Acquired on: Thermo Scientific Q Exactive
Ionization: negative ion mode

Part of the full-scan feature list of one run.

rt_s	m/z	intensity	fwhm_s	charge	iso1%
360	551.444	1.0e5	6	-	-
360	944.006	6.9e4	10	-	-
360	463.012	3.3e5	14	-	-
360	346.019	2.8e5	10	1	22
360	615.995	2.1e5	8	2	52
360	780.001	1.7e5	9	2	93
360	447.035	1.5e5	6	-	-
360	140.009	1.5e5	8	-	-
360	283.061	1.2e5	6	-	-
360	635.014	1.2e5	6	-	-
360	604.516	1.1e5	4	-	-
360	139.748	9.9e4	13	-	-
361	472.003	1.6e5	3	-	-
361	986.008	1.4e5	4	-	-
361	873.984	1.1e5	5	-	-
361	125.993	3.5e4	8	-	-
361	365.032	2.2e5	16	-	-
361	102.056	5.9e4	11	-	-
362	862.003	2.3e5	6	-	-
362	740.003	2.0e5	6	-	-
362	533.991	1.6e5	4	-	-
362	264.016	1.5e5	10	-	-
362	627.018	1.2e5	16	-	-
362	821.503	1.2e5	3	-	-
362	180.957	1.1e5	5	-	-
362	844.963	1.1e5	4	-	-
362	926.965	9.7e4	7	-	-
362	404.003	4.4e4	8	-	-
362	529.038	4.4e4	3	-	-
362	550.623	4.2e4	5	-	-
362	709.021	3.9e4	4	-	-
363	328.984	2.5e5	14	-	-
363	137.991	1.7e5	6	-	-
363	832.982	1.3e5	5	-	-
363	199.009	1.3e5	4	-	-
363	390.294	1.2e5	12	-	-
363	697.998	2.9e5	6	2	51
363	120.020	8.0e4	5	-	-
364	251.071	2.2e5	10	-	-
364	273.053	1.4e5	5	-	-
364	668.976	9.0e4	8	-	-
364	563.012	8.7e4	5	-	-
364	245.043	3.0e5	6	-	-
364	238.994	2.3e5	15	-	-
364	709.979	1.7e5	3	-	-
364	627.975	1.0e5	4	-	-
364	346.260	9.6e4	11	-	-
364	575.495	8.7e4	7	-	-
364	862.504	8.1e4	5	-	-
364	97.027	4.1e4	8	-	-
365	265.075	3.1e5	10	-	-
365	594.990	9.4e4	4	-	-
365	614.986	8.0e4	9	-	-
365	553.988	3.1e4	7	-	-
365	142.996	1.4e5	12	-	-
365	122.022	1.3e5	10	-	-
365	157.012	8.3e4	4	-	-
365	586.974	7.5e4	6	-	-
365	141.286	6.6e4	8	-	-
366	283.029	3.2e5	20	-	-
366	141.235	5.7e4	4	-	-
367	225.994	2.9e5	7	-	-
367	417.322	2.8e5	17	1	27
367	72.009	7.9e4	7	-	-
367	461.276	7.6e4	7	-	-
367	307.998	2.7e5	6	-	-
367	320.034	2.2e5	6	-	-
367	402.037	2.2e5	6	-	-
367	472.004	1.8e5	3	-	-
367	305.160	1.5e5	10	-	-
367	484.040	1.3e5	6	-	-
367	421.244	1.2e5	5	-	-
367	321.156	1.2e5	6	-	-
367	519.347	9.1e4	6	-	-
367	211.059	8.0e4	7	-	-
367	121.014	6.9e4	5	-	-
367	762.961	6.7e4	7	-	-
367	146.025	6.1e4	6	-	-
367	118.092	5.4e4	5	-	-
367	345.192	5.4e4	9	-	-
367	182.013	5.0e4	6	-	-
367	554.006	4.8e4	4	-	-
367	200.145	2.8e4	3	-	-
367	377.182	2.8e4	5	-	-
368	113.061	3.3e5	8	-	-
368	103.957	3.0e5	6	-	-
368	99.045	1.6e5	9	-	-
368	120.017	1.3e5	7	-	-
368	352.213	1.1e5	10	-	-
368	361.187	1.1e5	5	-	-
368	419.229	1.0e5	6	-	-
368	197.049	8.6e4	6	-	-
368	435.223	7.9e4	3	-	-
368	566.043	7.6e4	6	-	-
368	150.056	7.3e4	11	-	-
368	291.145	5.2e4	6	-	-
368	379.234	5.0e4	4	-	-
368	213.077	5.0e4	5	-	-
368	109.030	4.7e4	10	-	-
368	459.327	2.2e5	12	1	44
368	379.197	2.0e5	4	-	-
368	363.203	1.8e5	8	-	-
368	325.184	1.4e5	7	-	-
368	238.031	1.3e5	5	-	-
368	391.197	1.1e5	4	-	-
368	375.202	1.1e5	9	-	-
368	99.047	9.5e4	53	-	-
368	137.061	9.4e4	7	-	-
368	449.239	9.1e4	3	-	-
368	335.171	9.1e4	3	-	-
368	111.045	9.0e4	5	-	-
368	347.171	8.8e4	5	-	-
368	357.192	8.7e4	6	-	-
368	433.244	8.2e4	6	-	-
368	180.038	8.0e4	7	-	-
368	477.270	7.9e4	8	-	-
368	532.982	7.2e4	3	-	-
368	435.260	7.0e4	3	-	-
368	137.028	6.7e4	3	-	-
368	239.060	6.4e4	8	-	-
368	680.958	6.2e4	7	-	-
368	194.988	6.2e4	4	-	-
368	373.187	6.1e4	5	-	-
368	233.103	6.0e4	5	-	-
368	182.955	5.9e4	5	-	-
368	475.255	5.5e4	5	-	-
368	431.228	5.4e4	5	-	-
368	300.010	5.4e4	17	-	-
368	303.181	5.4e4	3	-	-
368	335.090	5.2e4	4	-	-
368	359.208	4.8e4	5	-	-
368	545.972	4.8e4	7	-	-
368	511.275	4.4e4	4	-	-
368	551.307	4.4e4	5	-	-
368	283.155	4.4e4	6	-	-
368	648.046	4.4e4	6	-	-
368	173.082	4.2e4	6	-	-
369	259.091	2.7e5	3	-	-
369	246.981	2.0e5	80	-	-
369	97.066	1.7e5	9	-	-
369	437.239	1.5e5	5	-	-
369	168.066	1.5e5	7	-	-
369	333.156	1.5e5	5	-	-
369	317.160	1.3e5	5	-	-
369	246.042	1.2e5	3	-	-
369	163.024	1.0e5	11	-	-
369	241.108	9.4e4	6	-	-
369	297.153	9.3e4	7	-	-
369	293.176	9.1e4	7	-	-
369	215.065	8.9e4	2	-	-
369	453.234	8.6e4	2	-	-
369	393.213	8.1e4	3	-	-
369	319.176	7.8e4	5	-	-
369	403.234	7.5e4	5	-	-
369	395.192	7.3e4	2	-	-
369	95.050	7.2e4	7	-	-
369	299.150	7.1e4	5	-	-
369	495.281	7.0e4	7	-	-
369	321.192	6.7e4	4	-	-
369	275.150	6.6e4	8	-	-
369	377.218	6.5e4	8	-	-
369	217.108	6.3e4	8	-	-
369	244.113	6.1e4	10	-	-
369	139.077	6.0e4	6	-	-
369	301.166	6.0e4	4	-	-
369	125.061	5.9e4	6	-	-
369	327.181	5.8e4	4	-	-
369	165.028	5.8e4	4	-	-
369	167.071	5.7e4	7	-	-
369	337.187	5.6e4	3	-	-
369	153.092	5.6e4	8	-	-
369	479.286	5.2e4	3	-	-
369	493.265	5.1e4	7	-	-
369	415.234	5.0e4	5	-	-
369	451.255	4.8e4	7	-	-
369	273.134	4.6e4	5	-	-
369	345.155	4.2e4	4	-	-
369	459.260	4.2e4	7	-	-
369	151.076	4.1e4	6	-	-
369	199.964	3.7e4	4	-	-
369	331.140	3.6e4	4	-	-
369	163.040	3.5e4	25	-	-
369	114.936	2.9e5	6	-	-
369	159.002	1.9e5	6	-	-
369	164.039	1.7e5	14	-	-
369	311.169	1.4e5	17	-	-
369	277.129	8.5e4	5	-	-
369	331.176	6.9e4	5	-	-
369	405.213	6.5e4	5	-	-
369	87.020	5.7e4	23	-	-
369	491.286	5.3e4	3	-	-
369	387.202	4.8e4	4	-	-
369	221.155	4.5e4	5	-	-
369	507.280	4.3e4	4	-	-
369	124.040	4.2e4	7	-	-
369	249.016	3.8e4	4	-	-
370	224.166	1.0e5	6	-	-
370	215.051	7.9e4	10	-	-
370	97.030	6.5e4	7	-	-
370	105.038	4.2e4	3	-	-
370	315.145	4.1e4	5	-	-
370	287.150	3.8e4	6	-	-
370	129.976	3.7e4	3	-	-
370	316.979	3.5e4	13	-	-
370	389.218	3.3e4	5	-	-
371	105.955	2.4e5	9	-	-
371	279.092	2.0e5	5	-	-
371	598.955	5.5e4	5	-	-
371	158.909	4.5e4	21	-	-
371	135.051	3.5e4	11	-	-
371	177.092	3.3e4	14	-	-
371	156.067	3.1e4	29	-	-
371	450.980	8.6e4	9	-	-
371	261.134	4.1e4	6	-	-
371	165.067	3.4e4	3	-	-
371	153.056	2.8e4	3	-	-
372	156.912	1.6e5	21	-	-
372	167.066	4.0e4	4	-	-
372	338.999	3.9e4	21	-	-
372	140.072	2.8e4	28	-	-
372	162.940	4.8e4	6	-	-
372	94.965	4.0e4	23	-	-
372	166.051	3.6e4	42	-	-
372	140.009	2.9e4	8	-	-
373	158.989	1.6e5	27	-	-
373	157.994	9.3e4	26	-	-
373	220.996	7.2e4	24	-	-
373	230.039	1.5e5	9	-	-
373	148.906	1.2e5	4	-	-
373	150.921	1.1e5	21	-	-
373	243.010	1.0e5	556	-	-
373	103.025	8.0e4	19	-	-
373	152.919	6.8e4	7	-	-
373	202.029	6.5e4	22	-	-
373	163.941	4.0e4	23	-	-
373	168.030	3.7e4	20	-	-
373	195.077	3.4e4	14	-	-
374	87.009	2.7e5	12	-	-
374	135.045	1.5e5	454	-	-
374	164.042	1.2e5	19	-	-
374	101.981	1.1e5	8	-	-
374	148.970	7.9e4	8	-	-
374	112.999	4.7e4	34	-	-
374	434.948	3.8e4	16	-	-
375	119.976	9.0e4	16	-	-
375	135.971	8.6e4	21	-	-
375	147.963	4.3e4	6	-	-
375	145.971	3.9e4	8	-	-
375	83.001	3.1e4	6	-	-
375	142.051	2.9e4	9	-	-
375	165.038	2.8e5	19	-	-
375	140.965	2.4e5	4	-	-
375	130.061	2.3e5	51	-	-
375	140.993	6.9e4	8	-	-
375	124.052	5.2e4	30	-	-
376	253.086	1.1e5	8	-	-
376	141.000	8.2e4	4	-	-
376	368.977	7.5e4	16	-	-
376	161.884	5.0e4	11	-	-
376	196.025	4.6e4	12	-	-
376	154.947	4.1e4	18	-	-
376	163.882	4.0e4	11	-	-
376	142.925	3.8e4	14	-	-
376	114.921	3.2e4	9	-	-
376	124.984	1.3e5	8	-	-
376	193.065	6.8e4	16	-	-
376	106.041	6.4e4	18	-	-
376	122.025	6.2e4	18	-	-
376	161.936	6.0e4	11	-	-
377	158.939	2.8e5	18	-	-
377	117.929	4.5e4	15	-	-
377	201.983	3.3e4	14	-	-
377	140.857	3.1e4	6	-	-
377	95.980	2.9e4	4	-	-
378	159.887	2.5e5	8	-	-
378	88.004	2.1e5	21	-	-
378	159.939	1.3e5	16	-	-
378	161.885	6.6e4	14	-	-
378	131.091	5.5e4	46	-	-
378	164.984	4.9e4	21	-	-
378	200.023	2.9e4	6	-	-
378	80.917	3.9e4	17	-	-
378	216.900	3.4e4	18	-	-
378	112.004	3.1e4	5	-	-
379	123.858	7.5e4	11	-	-
379	145.006	6.7e4	17	-	-
379	352.946	5.0e4	25	-	-
379	139.020	4.5e4	25	-	-
379	132.930	3.3e4	27	-	-
379	120.987	3.3e4	36	-	-
379	331.176	3.0e4	17	-	-
379	286.974	7.8e4	46	-	-
379	135.030	5.6e4	13	-	-
379	76.012	3.2e4	8	-	-
380	182.921	2.1e5	6	-	-
380	130.931	5.7e4	32	-	-
380	314.946	4.2e4	23	-	-
380	125.061	3.5e4	18	-	-
381	103.040	2.8e5	44	-	-
381	127.040	1.2e5	27	-	-
381	94.972	6.2e4	37	-	-
381	123.947	5.9e4	6	-	-
381	310.935	3.2e4	39	-	-
381	153.031	3.0e4	20	-	-
382	335.171	3.0e4	32	-	-
382	203.023	1.6e5	24	-	-
382	202.026	1.3e5	29	-	-
382	277.129	8.0e4	39	-	-
382	158.911	6.4e4	20	-	-
382	213.015	5.8e4	21	-	-
382	165.041	5.6e4	17	-	-
382	291.145	5.1e4	13	-	-
382	289.039	4.0e4	16	-	-
382	146.054	3.8e4	14	-	-
382	83.001	3.6e4	8	-	-
382	139.015	3.5e4	31	-	-
382	100.926	3.3e4	19	-	-
382	303.145	3.1e4	21	-	-
382	126.020	3.1e4	18	-	-
383	174.992	2.5e5	25	-	-
383	136.862	1.9e5	18	-	-
383	143.046	1.4e5	11	-	-
383	161.082	1.0e5	12	-	-
383	164.072	9.0e4	51	-	-
383	90.028	5.9e4	21	-	-
383	391.071	3.8e4	15	-	-
383	223.798	3.6e4	5	-	-
383	83.050	2.9e4	9	-	-
383	159.066	2.6e5	50	-	-
383	167.044	6.9e4	15	-	-
383	232.975	6.6e4	25	-	-
383	125.855	5.6e4	8	-	-
383	271.888	3.5e4	10	-	-
383	167.016	2.9e4	8	-	-
384	234.976	2.0e5	29	-	-
384	177.077	1.3e5	15	-	-
384	116.035	1.2e5	22	-	-
384	179.919	9.3e4	22	-	-
384	309.068	8.2e4	17	-	-
384	128.045	8.0e4	57	-	-
384	236.971	7.9e4	24	-	-
384	249.047	7.5e4	14	-	-
384	233.103	7.0e4	39	-	-
384	256.996	5.2e4	21	-	-
384	331.050	4.5e4	15	-	-
384	146.059	4.3e4	14	-	-
384	181.927	3.9e4	11	-	-
384	196.073	3.6e4	47	-	-
384	183.005	3.6e4	98	-	-
384	101.072	3.0e4	14	-	-
384	89.941	2.8e4	10	-	-
384	275.150	2.8e4	14	-	-
385	139.897	1.1e5	18	-	-
385	191.092	4.3e4	16	-	-
385	204.968	3.3e4	19	-	-
385	163.061	3.2e4	17	-	-
385	169.051	3.1e4	35	-	-
385	139.052	2.8e4	10	-	-
385	143.915	2.1e5	18	-	-
385	102.020	4.1e4	18	-	-
386	184.919	1.2e5	12	-	-
386	159.869	1.0e5	12	-	-
386	125.945	6.9e4	10	-	-
386	203.093	6.4e4	16	-	-
386	168.013	4.9e4	16	-	-
386	268.041	4.2e4	14	-	-
386	144.028	4.0e4	31	-	-
386	125.036	3.9e4	22	-	-
386	305.161	3.6e4	14	-	-
386	275.114	3.2e4	172	-	-
386	160.061	2.8e4	15	-	-
386	99.926	2.8e5	18	-	-
386	105.955	2.0e5	29	-	-
386	218.006	1.9e5	24	1	20
386	215.092	1.2e5	162	-	-
386	259.119	1.2e5	21	1	16
386	247.843	7.9e4	13	-	-
386	130.051	6.6e4	23	-	-
386	112.923	6.4e4	21	-	-
386	92.034	5.1e4	33	-	-
386	235.974	4.5e4	21	-	-
386	181.917	4.2e4	21	-	-
386	203.930	3.9e4	13	-	-
386	125.043	2.9e4	10	-	-
387	99.009	1.6e5	14	-	-
387	245.845	7.1e4	16	-	-
387	110.025	5.1e4	37	-	-
387	149.046	4.5e4	16	-	-
387	191.020	3.6e4	24	-	-
387	141.000	3.1e4	10	-	-
387	187.905	2.9e4	12	-	-
388	138.860	1.4e5	16	-	-
388	157.871	1.2e5	12	-	-
388	141.894	3.8e4	20	-	-
388	154.942	3.5e4	11	-	-
388	144.916	2.9e4	18	-	-
388	157.872	2.4e5	14	-	-
388	92.975	1.5e5	72	-	-
388	221.800	9.2e4	11	-	-
388	225.796	5.1e4	8	-	-
